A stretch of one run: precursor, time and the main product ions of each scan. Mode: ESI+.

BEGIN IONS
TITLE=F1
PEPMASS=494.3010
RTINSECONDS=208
89.0616 38
111.0719 28
133.0838 74
151.0956 43
161.0437 24
177.1095 58
217.7689 30
236.1298 22
296.0514 27
494.3033 100
END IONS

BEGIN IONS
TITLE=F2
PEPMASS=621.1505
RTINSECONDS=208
92.0501 2
156.0772 3
179.1039 2
245.1008 8
311.0306 2
311.0791 100
312.0825 21
313.0735 6
352.9391 3
618.4622 3
END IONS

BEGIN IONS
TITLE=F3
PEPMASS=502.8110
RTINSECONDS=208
87.0436 51
89.0581 85
103.0762 51
133.0826 100
143.1338 60
161.0828 51
221.1569 55
444.9601 55
485.2993 79
501.2704 50
END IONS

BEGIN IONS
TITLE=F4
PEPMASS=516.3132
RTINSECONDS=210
89.0576 45
102.0631 14
103.0412 14
133.0836 100
177.1100 51
193.0508 16
237.0835 26
310.2000 16
498.5778 17
509.7918 16
END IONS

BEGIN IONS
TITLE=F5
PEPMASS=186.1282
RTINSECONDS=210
99.0652 35
145.1005 25
145.1923 6
163.1120 100
167.1002 8
186.1296 77
END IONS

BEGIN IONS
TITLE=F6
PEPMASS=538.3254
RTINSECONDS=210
89.0577 78
133.0816 100
168.1019 16
177.1097 76
178.1166 23
221.1305 26
228.1175 16
243.1485 28
325.1218 16
538.3246 29
END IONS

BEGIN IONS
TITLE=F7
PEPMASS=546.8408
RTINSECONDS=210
89.0572 64
133.0841 100
146.0960 13
177.1100 42
188.1048 19
287.1797 13
327.2033 16
397.2345 13
529.3226 16
538.3281 16
END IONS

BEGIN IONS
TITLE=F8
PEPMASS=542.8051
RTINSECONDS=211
89.0570 65
133.0827 47
199.1227 30
223.1091 38
280.1746 29
324.7013 34
498.5004 28
539.8193 32
541.2266 100
542.8112 38
END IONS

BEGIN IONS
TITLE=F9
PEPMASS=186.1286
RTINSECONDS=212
81.0672 23
99.0593 22
117.9792 15
127.0924 32
145.1018 23
145.9263 17
163.1147 78
165.1132 23
182.1256 20
186.1261 100
END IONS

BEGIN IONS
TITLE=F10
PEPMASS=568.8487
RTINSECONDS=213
89.0592 44
133.0853 100
175.0965 12
177.1098 57
221.1372 23
243.1471 12
265.1604 11
353.2198 14
567.3022 13
568.8492 24
END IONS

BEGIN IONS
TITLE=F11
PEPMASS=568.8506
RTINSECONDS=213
89.0569 37
117.0852 11
133.0837 100
177.1109 67
221.1327 13
230.1495 15
383.2295 11
560.3484 13
567.2939 16
568.8486 28
END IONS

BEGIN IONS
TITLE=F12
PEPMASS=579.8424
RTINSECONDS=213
89.0582 54
117.0910 29
133.0850 100
177.1086 49
193.0481 63
237.0705 50
265.1646 26
563.2765 30
569.3553 29
577.8614 28
END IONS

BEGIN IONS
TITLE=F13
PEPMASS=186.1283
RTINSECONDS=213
107.0843 15
111.1152 22
124.1423 18
127.0947 22
130.1165 18
140.0684 19
145.1037 25
163.1138 100
164.1182 31
166.1178 22
END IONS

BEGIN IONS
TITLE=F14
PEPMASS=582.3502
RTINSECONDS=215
87.0423 26
89.0558 31
131.0684 22
133.0831 100
177.1084 58
193.0480 18
221.1378 28
243.1508 19
265.1620 16
325.1249 16
END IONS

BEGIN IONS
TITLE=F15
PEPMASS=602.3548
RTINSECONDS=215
133.0838 100
155.0950 35
177.1153 40
178.1177 32
221.1326 29
590.8506 46
593.3395 32
599.8830 59
600.3789 30
602.3522 58
END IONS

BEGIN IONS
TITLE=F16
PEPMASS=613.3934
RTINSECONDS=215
89.0564 46
102.0653 32
133.0837 100
177.1112 50
221.1591 24
263.1433 26
470.7456 17
524.6282 17
609.7753 18
611.3228 49
END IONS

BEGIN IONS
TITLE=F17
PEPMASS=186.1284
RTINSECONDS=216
89.0458 14
130.1188 10
140.0699 25
145.1034 18
149.0967 11
163.1115 100
164.1097 13
165.9854 12
181.1200 14
186.1310 50
END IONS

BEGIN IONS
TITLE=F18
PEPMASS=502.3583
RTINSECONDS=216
101.0562 29
191.1282 32
249.1653 33
287.1470 29
409.3005 29
417.2959 28
459.5451 31
485.3273 100
492.6765 47
502.3616 97
END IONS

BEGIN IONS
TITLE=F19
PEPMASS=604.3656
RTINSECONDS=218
89.0568 38
103.0362 41
133.0849 100
147.0880 33
177.1077 67
221.1296 62
241.1545 39
243.1299 77
453.6736 35
497.1749 35
END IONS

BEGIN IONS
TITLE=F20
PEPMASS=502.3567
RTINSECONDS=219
103.0782 36
115.0747 27
147.0996 49
148.1018 43
205.1399 42
243.1447 30
422.3083 28
485.3285 70
500.3454 40
502.3549 100
END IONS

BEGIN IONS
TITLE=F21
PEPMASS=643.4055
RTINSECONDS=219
132.0740 68
133.0819 85
207.1126 64
215.0405 64
254.1354 70
333.6738 81
353.2210 66
400.1756 69
568.8453 69
643.4004 100
END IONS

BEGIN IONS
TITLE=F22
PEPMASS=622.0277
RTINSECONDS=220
133.0871 7
248.9790 5
267.9800 5
289.9402 7
491.2235 5
540.0095 7
557.3010 6
579.2195 5
620.4333 5
622.0255 100
END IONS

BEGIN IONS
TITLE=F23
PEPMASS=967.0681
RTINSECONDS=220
361.0511 5
677.9749 6
742.6799 5
754.7085 5
789.9953 13
920.5698 5
922.0069 100
922.3916 5
923.0215 21
941.5200 7
END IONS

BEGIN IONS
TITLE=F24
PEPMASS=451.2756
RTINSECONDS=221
89.0574 100
102.0693 27
131.0693 17
133.0830 70
177.1117 98
199.1248 31
221.1320 24
254.1486 21
274.1799 17
324.2299 20
END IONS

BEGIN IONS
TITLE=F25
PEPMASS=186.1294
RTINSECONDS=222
127.0907 20
127.1074 7
145.1024 23
146.1032 10
162.1051 9
163.1139 95
165.1252 10
168.1074 13
181.1271 20
186.1288 100
END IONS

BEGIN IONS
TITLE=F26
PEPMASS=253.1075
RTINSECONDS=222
154.0206 12
170.0475 100
171.0023 11
172.0441 27
178.0227 18
178.1020 21
184.1513 36
195.0394 24
233.9326 12
253.1096 13
END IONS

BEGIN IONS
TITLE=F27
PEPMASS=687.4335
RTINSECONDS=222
85.0452 34
133.0844 100
164.1041 40
177.1091 42
417.7067 39
655.4507 32
679.4149 40
683.8639 36
685.4576 35
687.4324 75
END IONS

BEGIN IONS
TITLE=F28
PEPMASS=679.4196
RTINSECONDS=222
89.0569 65
103.0691 39
105.0409 40
133.0863 70
144.0796 39
177.1121 100
284.2051 48
351.1925 43
486.2004 39
527.3073 46
END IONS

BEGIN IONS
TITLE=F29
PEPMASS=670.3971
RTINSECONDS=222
103.0384 90
133.0845 74
212.1139 71
221.1359 100
222.1289 74
265.1386 69
332.2025 87
406.2491 77
492.6506 76
622.0242 96
END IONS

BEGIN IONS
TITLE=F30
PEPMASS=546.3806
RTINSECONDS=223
117.0520 30
133.0821 42
144.1084 30
168.1048 33
173.1130 25
223.1399 30
415.0918 26
529.3561 45
530.3614 26
546.3773 100
END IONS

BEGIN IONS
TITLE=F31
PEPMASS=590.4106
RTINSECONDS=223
191.1239 25
249.1675 26
363.3004 20
425.8413 19
440.2921 21
568.9174 19
573.3815 62
588.2780 34
588.3856 22
590.4072 100
END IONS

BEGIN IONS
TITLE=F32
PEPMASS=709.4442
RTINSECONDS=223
104.0488 25
124.0736 27
134.0903 25
177.1070 33
193.0487 55
221.1351 71
700.9288 29
701.4336 49
704.4000 30
709.4442 100
END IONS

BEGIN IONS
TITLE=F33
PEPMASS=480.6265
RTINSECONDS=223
89.0570 60
123.0811 15
124.0790 22
133.0833 100
177.1106 99
187.1002 14
221.1336 15
360.8926 14
371.2225 15
472.7976 16
END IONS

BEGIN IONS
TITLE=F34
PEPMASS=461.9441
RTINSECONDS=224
100.0720 12
124.0745 17
133.0847 100
177.1117 66
190.1120 11
221.1361 29
223.0950 11
301.1477 12
328.0672 11
454.7153 12
END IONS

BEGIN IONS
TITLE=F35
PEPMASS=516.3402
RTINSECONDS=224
89.0665 44
95.0480 33
133.0878 100
253.1163 37
296.0308 36
322.1907 32
340.6642 38
420.2762 37
499.3110 51
500.3167 31
END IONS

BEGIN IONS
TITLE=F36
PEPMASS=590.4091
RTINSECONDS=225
123.1167 16
204.1416 18
359.0689 16
453.1841 22
461.2581 20
520.1174 16
573.3830 67
574.3191 15
574.3940 23
590.4122 100
END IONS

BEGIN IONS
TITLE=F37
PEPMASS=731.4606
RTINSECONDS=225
89.0586 41
133.0819 47
365.1910 43
441.2720 50
474.2364 42
495.1765 45
595.7997 51
674.3400 57
722.9377 47
731.4655 100
END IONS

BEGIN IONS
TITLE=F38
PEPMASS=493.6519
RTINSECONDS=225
89.0583 44
131.0683 9
133.0832 100
146.0915 26
175.0950 8
177.1077 40
221.1371 34
232.1285 9
265.1599 13
397.2423 9
END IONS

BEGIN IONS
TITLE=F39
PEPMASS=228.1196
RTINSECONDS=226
146.0655 4
177.9553 22
191.1075 15
199.1265 18
228.1167 100
END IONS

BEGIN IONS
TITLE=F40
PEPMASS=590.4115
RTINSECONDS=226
103.0724 25
115.0776 18
147.1040 32
177.1114 34
349.1332 17
397.1847 16
573.3910 33
574.4034 19
577.3256 19
590.4088 100
END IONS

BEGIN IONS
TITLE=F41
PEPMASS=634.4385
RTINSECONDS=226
146.0884 21
203.0724 20
218.0986 26
251.1221 19
444.2681 24
551.9678 26
618.4410 16
628.0624 21
630.1528 17
634.4324 100
END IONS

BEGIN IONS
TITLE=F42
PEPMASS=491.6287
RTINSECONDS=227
89.0594 38
98.0589 17
101.0560 21
133.0846 100
134.0881 15
146.0918 19
177.0491 15
177.1096 22
190.1212 16
221.1339 26
END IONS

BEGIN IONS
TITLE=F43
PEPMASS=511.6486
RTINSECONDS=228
87.0402 19
89.0572 72
133.0834 100
168.1086 21
177.1086 45
215.1282 39
221.1350 66
243.1510 31
265.1625 29
283.1726 21
END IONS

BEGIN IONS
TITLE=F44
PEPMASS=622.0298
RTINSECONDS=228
181.0487 9
186.9622 10
264.7695 15
427.2359 9
458.1099 10
508.1149 9
539.9907 9
557.9938 9
592.8934 10
622.0298 100
END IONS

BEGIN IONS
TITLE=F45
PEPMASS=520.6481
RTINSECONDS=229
87.0419 12
89.0586 56
124.0779 9
131.0685 10
133.0837 100
134.0871 16
155.0972 20
177.1108 65
199.1228 16
221.1358 31
END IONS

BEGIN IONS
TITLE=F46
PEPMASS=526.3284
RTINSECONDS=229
87.0418 14
89.0583 91
133.0849 100
136.0896 16
155.0943 54
177.1092 57
199.1245 12
220.1439 16
243.1496 13
265.1624 14
END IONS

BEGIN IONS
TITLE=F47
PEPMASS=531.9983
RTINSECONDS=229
87.0417 19
89.0581 72
133.0562 12
133.0840 100
177.1117 77
221.1389 29
265.1618 26
283.1723 16
397.2468 12
441.2657 12
END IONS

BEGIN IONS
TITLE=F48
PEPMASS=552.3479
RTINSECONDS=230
89.0571 36
133.0838 100
155.0952 7
177.1097 60
219.1218 8
221.1337 25
232.1259 8
239.1544 8
243.1447 9
548.6551 12
END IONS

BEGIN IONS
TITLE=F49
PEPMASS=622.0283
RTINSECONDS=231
133.0840 16
227.9648 8
267.9348 7
289.9458 8
331.9558 8
393.9771 8
540.0037 11
617.0599 7
620.1737 9
622.0248 100
END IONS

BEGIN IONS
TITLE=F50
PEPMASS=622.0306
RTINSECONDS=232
210.1146 7
227.9280 11
232.9230 6
269.9384 10
347.1269 6
475.9879 7
540.0012 6
599.6588 6
601.3203 6
622.0304 100
END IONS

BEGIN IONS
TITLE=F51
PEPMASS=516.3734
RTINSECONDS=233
101.0570 42
147.0994 34
161.1213 52
207.1108 39
224.0895 32
308.1995 30
372.1729 36
459.2874 32
499.3510 100
516.3763 86
END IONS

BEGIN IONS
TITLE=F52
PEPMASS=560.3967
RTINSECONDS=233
89.0583 43
101.0574 34
103.0702 23
133.0846 45
177.1114 28
235.1207 28
507.0964 24
543.3695 40
544.3671 25
560.4036 100
END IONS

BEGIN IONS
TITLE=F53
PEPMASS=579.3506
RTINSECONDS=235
89.0566 52
133.0843 100
161.1162 12
177.1110 41
199.1249 12
221.1393 23
228.1197 15
243.1522 12
265.1583 25
507.3005 12
END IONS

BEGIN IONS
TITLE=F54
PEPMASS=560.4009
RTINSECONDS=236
191.0921 38
205.1412 66
335.6995 45
349.1267 41
351.2424 46
466.7921 36
466.9239 51
538.2494 39
543.3795 72
560.4006 100
END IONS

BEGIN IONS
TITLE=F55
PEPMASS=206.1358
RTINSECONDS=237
102.0514 8
125.1297 3
149.1035 11
188.1273 11
206.1346 100
END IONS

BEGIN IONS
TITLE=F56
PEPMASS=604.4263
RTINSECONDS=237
103.0352 14
133.0818 30
177.1130 15
229.1299 19
347.1702 14
351.2354 25
467.3223 14
565.2546 15
571.3018 15
604.4238 100
END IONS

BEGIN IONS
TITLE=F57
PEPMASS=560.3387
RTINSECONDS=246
89.0567 45
90.0616 23
133.0801 24
177.1074 100
190.1271 24
243.1423 17
265.1592 30
309.1891 21
314.1582 19
503.2977 18
END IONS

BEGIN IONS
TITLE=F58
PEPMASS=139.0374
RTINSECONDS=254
95.0472 20
96.0544 1
121.0267 12
139.0370 100
END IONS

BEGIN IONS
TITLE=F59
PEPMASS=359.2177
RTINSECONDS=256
203.1804 17
205.1866 8
207.1333 9
273.2051 8
277.1761 16
297.1349 8
299.1660 15
319.2195 30
341.2109 12
359.2137 100
END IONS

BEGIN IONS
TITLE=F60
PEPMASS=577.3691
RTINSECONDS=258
89.0571 57
102.0670 51
103.0738 26
117.0902 28
133.0840 43
177.1096 56
193.0479 33
199.1301 25
299.1548 100
317.1736 38
END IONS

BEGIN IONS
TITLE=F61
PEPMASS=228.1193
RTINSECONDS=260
93.0412 19
146.0022 18
165.1628 12
169.1194 14
184.9159 5
186.9519 8
188.1227 13
209.1501 13
228.1233 100
END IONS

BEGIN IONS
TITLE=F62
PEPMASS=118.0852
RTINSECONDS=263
113.9848 10
118.0845 100
END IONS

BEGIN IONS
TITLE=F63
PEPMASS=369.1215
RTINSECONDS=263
187.1416 23
197.1050 28
240.1219 32
259.1190 100
274.0859 23
304.1694 24
305.2236 23
322.2228 31
323.0716 23
333.1974 42
END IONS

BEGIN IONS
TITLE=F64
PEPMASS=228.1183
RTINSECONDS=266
95.0821 96
141.0487 44
145.9263 61
175.1486 79
176.1390 55
193.1841 44
211.1642 100
END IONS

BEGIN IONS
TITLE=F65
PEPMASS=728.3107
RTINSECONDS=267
154.0676 24
359.0832 25
375.2094 70
385.0945 100
386.0906 34
429.1051 28
474.1409 30
725.4813 84
726.4650 45
728.3000 47
END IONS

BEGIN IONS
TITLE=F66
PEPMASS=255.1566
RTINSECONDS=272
107.0846 35
108.0882 33
123.1131 31
126.0753 36
139.0733 27
177.1325 25
189.1209 41
195.1382 100
196.1443 69
237.1358 47
END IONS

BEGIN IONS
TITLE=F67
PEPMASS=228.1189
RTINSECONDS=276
95.0794 14
125.0941 12
163.1427 18
174.9635 17
181.1569 20
186.9816 15
187.0618 10
228.1192 100
END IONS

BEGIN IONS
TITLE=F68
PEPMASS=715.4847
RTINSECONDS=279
99.9878 7
133.0821 12
168.1047 7
177.1099 15
199.1208 7
240.2305 12
351.2233 7
365.2760 100
366.2824 8
713.4164 9
END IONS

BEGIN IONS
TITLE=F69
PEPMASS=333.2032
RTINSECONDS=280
114.0673 16
155.0826 17
167.1039 30
270.2289 18
287.2030 28
288.2039 23
289.2191 19
317.2087 18
331.1925 22
333.2010 100
END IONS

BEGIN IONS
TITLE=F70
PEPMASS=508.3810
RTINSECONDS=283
145.0810 5
176.1273 6
193.0455 5
228.1328 5
243.1403 5
255.2113 8
312.1476 5
330.2895 5
340.1943 4
508.3826 100
END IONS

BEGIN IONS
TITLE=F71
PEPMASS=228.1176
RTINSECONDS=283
155.0656 6
169.0407 26
182.1197 16
186.9556 19
228.1149 100
END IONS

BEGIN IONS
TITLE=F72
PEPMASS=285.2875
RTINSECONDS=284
80.9474 7
141.1611 7
192.1391 6
222.2250 5
240.2302 95
241.2298 18
243.1538 6
247.2452 5
269.1885 6
285.2859 100
END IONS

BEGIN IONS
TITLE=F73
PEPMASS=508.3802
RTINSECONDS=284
89.0589 9
146.0855 12
166.0907 9
212.9825 8
270.2423 8
294.1924 9
492.3269 9
502.8172 11
505.2958 9
508.3820 100
END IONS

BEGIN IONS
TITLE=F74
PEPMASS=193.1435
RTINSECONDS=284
82.0624 40
83.0715 100
93.0627 19
96.0797 15
101.0836 14
111.1145 18
138.1255 63
139.1273 11
168.0462 19
175.1073 14
END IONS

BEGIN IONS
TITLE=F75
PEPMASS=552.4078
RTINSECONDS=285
193.0493 20
226.2097 7
254.2098 20
270.2471 10
338.2127 7
357.8137 9
360.2295 10
433.2456 8
550.3439 9
552.4078 100
END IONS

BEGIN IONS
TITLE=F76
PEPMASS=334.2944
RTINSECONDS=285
201.1617 21
242.2489 28
269.1930 26
270.2005 22
271.1999 29
286.2679 28
315.1908 27
317.2047 54
332.1778 25
334.2938 100
END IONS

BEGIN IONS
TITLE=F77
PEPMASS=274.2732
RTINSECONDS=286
116.0663 6
173.0720 7
179.0378 7
197.0989 6
211.1291 5
212.2375 21
213.2375 5
215.1174 7
229.1120 6
274.2696 100
END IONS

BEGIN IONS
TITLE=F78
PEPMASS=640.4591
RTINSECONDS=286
190.1049 5
193.0460 3
234.1331 6
295.2101 2
371.2392 2
426.2636 11
472.2652 2
564.2162 2
605.3285 3
640.4612 100
END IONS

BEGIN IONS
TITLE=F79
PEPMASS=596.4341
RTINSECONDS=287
97.0617 10
133.0866 18
193.0504 20
267.1436 9
345.2092 13
382.6838 9
385.1478 10
391.1884 11
449.2354 10
596.4316 100
END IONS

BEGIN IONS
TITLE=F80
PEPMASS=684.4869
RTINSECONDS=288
133.0816 15
206.0565 12
247.1512 10
345.2020 71
346.2057 31
349.1919 9
359.2176 24
470.3077 9
681.4377 10
684.4864 100
END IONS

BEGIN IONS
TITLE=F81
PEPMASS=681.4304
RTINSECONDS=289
133.0818 8
343.1859 16
344.1858 7
345.2034 100
346.2031 24
359.2167 21
360.2228 7
473.1495 9
678.4105 9
679.4107 9
END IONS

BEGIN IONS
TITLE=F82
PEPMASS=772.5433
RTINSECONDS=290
177.1162 10
219.1191 10
270.2419 12
294.2530 15
385.0930 13
429.1189 11
652.4540 10
727.0563 10
769.4941 10
772.5467 100
END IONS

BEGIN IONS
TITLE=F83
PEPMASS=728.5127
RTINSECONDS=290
193.0483 100
206.0533 51
228.1164 56
281.1028 59
356.1208 55
385.1021 97
395.2623 48
397.1500 51
517.7419 63
544.1899 50
END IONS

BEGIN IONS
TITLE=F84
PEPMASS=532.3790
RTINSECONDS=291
133.0842 10
243.1171 15
288.1443 17
356.2722 13
363.1873 12
364.1527 9
364.1950 86
400.3073 28
444.3269 21
532.3785 100
END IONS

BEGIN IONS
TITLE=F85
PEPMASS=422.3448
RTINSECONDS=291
121.0971 76
189.1256 100
197.1389 80
283.1715 70
313.1403 98
338.2621 64
383.1513 82
392.7936 82
405.0548 65
420.2361 78
END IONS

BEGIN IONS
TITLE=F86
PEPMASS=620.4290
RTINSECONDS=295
133.0860 23
147.1010 18
267.9397 15
276.1414 15
400.2940 16
443.3172 17
444.3357 22
452.2441 39
618.3766 18
620.4296 100
END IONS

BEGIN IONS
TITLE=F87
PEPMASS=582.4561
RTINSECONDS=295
136.0780 7
147.1013 5
177.1116 7
193.0478 6
388.3353 13
432.3685 22
433.3785 9
535.7910 7
579.3625 6
582.4559 100
END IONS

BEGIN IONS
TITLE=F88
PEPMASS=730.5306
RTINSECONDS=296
133.0873 5
177.1039 4
226.2531 4
330.2922 5
352.2281 3
374.3280 4
482.5087 4
555.2476 3
728.5378 7
730.5308 100
END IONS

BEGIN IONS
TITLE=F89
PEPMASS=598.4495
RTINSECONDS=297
87.0420 8
133.0847 15
199.1325 9
245.1339 8
298.1642 8
418.3420 10
437.2436 8
534.2324 8
596.4225 13
598.4519 100
END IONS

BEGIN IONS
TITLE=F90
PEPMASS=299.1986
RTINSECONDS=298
95.0803 16
107.0836 19
135.1115 15
145.0947 25
147.1143 19
156.0934 15
159.1172 25
169.9003 17
255.2119 46
299.1962 100
END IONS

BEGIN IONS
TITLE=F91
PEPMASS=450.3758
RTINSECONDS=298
101.0856 6
171.1228 6
177.1124 6
193.0449 5
201.1304 8
212.2369 55
219.1704 6
303.0927 6
396.2269 6
450.3750 100
END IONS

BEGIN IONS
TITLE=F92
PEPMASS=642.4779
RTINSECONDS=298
89.0569 14
133.0864 8
149.0197 10
193.0457 17
206.0601 8
299.1344 8
418.8178 10
474.2820 10
625.4746 10
642.4784 100
END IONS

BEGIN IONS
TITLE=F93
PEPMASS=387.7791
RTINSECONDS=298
86.0563 39
89.0580 65
133.0822 100
157.0449 42
240.1253 53
247.1036 42
264.1794 42
270.2417 43
284.2557 52
348.2692 50
END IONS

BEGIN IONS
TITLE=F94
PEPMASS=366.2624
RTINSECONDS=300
156.0792 11
167.1009 18
175.1295 11
192.1175 13
210.1109 11
293.1995 17
348.2552 47
349.2248 16
349.2648 27
366.2623 100
END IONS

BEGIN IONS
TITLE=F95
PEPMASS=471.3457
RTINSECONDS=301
119.0859 100
141.1238 88
187.1459 58
239.1448 49
297.0503 54
343.2332 46
407.2543 57
407.3295 94
409.3329 70
424.1638 48
END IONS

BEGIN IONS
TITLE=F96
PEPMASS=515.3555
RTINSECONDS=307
83.0818 22
191.0882 29
230.9040 22
260.9269 21
269.1675 100
285.2102 23
399.2622 21
453.0834 21
495.2574 23
513.3509 55
END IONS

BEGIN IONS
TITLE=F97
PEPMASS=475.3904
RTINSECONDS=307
89.0603 5
221.1411 3
223.9747 4
236.1679 11
240.2284 61
241.2327 11
427.3456 3
455.3253 4
473.2754 3
475.3911 100
END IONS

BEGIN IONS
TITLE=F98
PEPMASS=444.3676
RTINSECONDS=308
85.1008 10
107.0036 13
247.2443 11
263.2316 12
307.2636 17
322.3140 12
323.2531 16
340.3145 17
383.0677 12
444.3695 100
END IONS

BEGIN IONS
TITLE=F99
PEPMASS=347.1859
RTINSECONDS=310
148.1234 55
177.0605 65
205.1217 79
219.1005 62
220.1014 68
226.2080 57
231.0943 100
268.1560 62
283.1764 67
301.1774 54
END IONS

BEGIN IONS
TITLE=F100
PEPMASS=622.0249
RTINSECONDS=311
133.0235 8
193.0436 14
197.2259 8
206.0520 15
325.1394 8
357.1461 11
357.1989 10
379.1768 9
540.0053 15
622.0281 100
END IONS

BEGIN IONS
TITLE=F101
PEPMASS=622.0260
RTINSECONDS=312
110.0352 12
133.0815 17
147.1015 14
177.1101 24
206.1404 25
273.1718 12
325.1304 13
437.1873 31
438.1794 13
622.0322 100
END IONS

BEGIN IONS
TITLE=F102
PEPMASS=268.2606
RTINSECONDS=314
95.0888 18
135.0828 17
211.2091 12
227.1449 10
233.0435 9
245.0983 31
251.0604 11
254.0942 14
268.2615 100
END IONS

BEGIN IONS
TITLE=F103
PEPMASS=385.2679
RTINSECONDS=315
126.0762 3
155.0818 4
175.1040 7
185.0892 100
186.0947 7
203.1004 29
204.1055 3
385.2670 16
END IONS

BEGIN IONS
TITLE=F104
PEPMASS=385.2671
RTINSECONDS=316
157.0954 3
175.1039 6
185.0895 100
186.0916 8
187.0905 2
203.1003 28
204.1024 7
325.1409 3
342.2312 3
385.2682 31
END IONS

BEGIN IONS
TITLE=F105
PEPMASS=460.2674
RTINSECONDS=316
119.0859 100
135.0780 40
212.2383 20
281.1429 23
336.2197 19
337.1141 21
362.3336 28
415.2120 71
416.2226 42
460.2728 43
END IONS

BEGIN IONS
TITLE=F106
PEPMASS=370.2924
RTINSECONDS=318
167.1013 60
211.2076 17
268.2610 89
269.2590 20
307.2261 26
335.2266 13
353.2351 47
356.2264 12
368.2781 13
370.2930 100
END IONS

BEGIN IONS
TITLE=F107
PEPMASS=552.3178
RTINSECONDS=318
101.0604 11
156.9849 14
168.1017 12
183.1693 11
302.0936 11
369.1592 12
415.1882 11
472.3578 100
473.3687 23
536.9631 14
END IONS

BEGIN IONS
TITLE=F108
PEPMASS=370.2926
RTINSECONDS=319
91.0539 26
131.0688 24
174.0053 36
178.1273 24
268.2615 100
300.1805 24
317.2753 24
353.1912 24
368.2672 27
370.2921 87
END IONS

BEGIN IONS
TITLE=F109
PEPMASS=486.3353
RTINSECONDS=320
172.0895 2
173.0771 2
217.1034 3
221.1539 2
226.1042 2
229.1837 2
244.2256 28
245.2321 2
355.1665 2
486.3405 100
END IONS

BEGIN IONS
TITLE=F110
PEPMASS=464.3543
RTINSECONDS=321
270.2389 37
271.2407 31
314.2702 68
315.2656 21
358.2993 100
359.2969 20
402.3158 36
420.3359 15
446.3474 23
447.3469 31
END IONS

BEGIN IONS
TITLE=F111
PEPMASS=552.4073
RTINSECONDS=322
314.2714 43
315.2713 11
358.2924 64
359.3061 10
402.3198 100
403.3175 15
404.3263 10
446.3431 28
534.3915 9
552.4100 43
END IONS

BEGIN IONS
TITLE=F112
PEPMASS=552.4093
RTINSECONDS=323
296.1418 15
314.2687 28
357.1336 17
358.2889 100
359.2927 26
402.3162 65
403.3112 18
446.3463 58
533.2952 15
552.4062 40
END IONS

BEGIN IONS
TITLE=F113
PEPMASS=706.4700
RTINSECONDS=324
110.0350 4
205.1247 3
305.1800 3
316.1966 4
349.1770 4
448.3568 4
508.5015 4
687.4938 7
704.5262 3
706.4675 100
END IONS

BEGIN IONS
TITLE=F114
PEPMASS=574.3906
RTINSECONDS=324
103.0722 15
104.0761 15
239.1945 16
289.1382 80
291.1349 17
311.1214 31
330.1679 20
332.1604 14
350.2068 20
574.3884 100
END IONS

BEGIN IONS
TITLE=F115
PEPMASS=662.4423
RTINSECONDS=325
157.1025 15
162.0254 20
178.1099 16
216.9026 15
243.2166 19
334.2495 15
359.2243 17
397.2240 15
660.4068 18
662.4502 100
END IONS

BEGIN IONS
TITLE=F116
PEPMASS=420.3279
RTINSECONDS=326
103.0753 8
226.2128 100
227.2174 35
228.8636 13
297.1418 11
339.2367 11
358.1329 9
398.1348 9
418.2158 12
420.3255 29
END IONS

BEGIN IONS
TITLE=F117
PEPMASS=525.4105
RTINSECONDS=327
89.0552 14
177.1072 21
195.1238 23
226.2194 46
254.2488 19
257.1944 16
508.3786 100
508.4194 26
509.3907 29
510.4150 21
END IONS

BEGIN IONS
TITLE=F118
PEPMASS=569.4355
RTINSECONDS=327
183.1727 17
221.1040 20
226.2113 100
289.1451 27
388.1106 19
397.1714 18
411.1166 21
441.0594 21
552.4165 43
553.4050 29
END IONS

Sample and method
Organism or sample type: Homo sapiens
Instrument: maXis
Study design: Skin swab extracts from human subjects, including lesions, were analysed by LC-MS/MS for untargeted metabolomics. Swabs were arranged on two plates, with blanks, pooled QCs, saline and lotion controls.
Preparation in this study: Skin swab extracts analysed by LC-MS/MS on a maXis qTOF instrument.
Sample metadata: material: skin swab extract
Dataset: skin swabs
Tags: skin swabs, lesions
MassIVE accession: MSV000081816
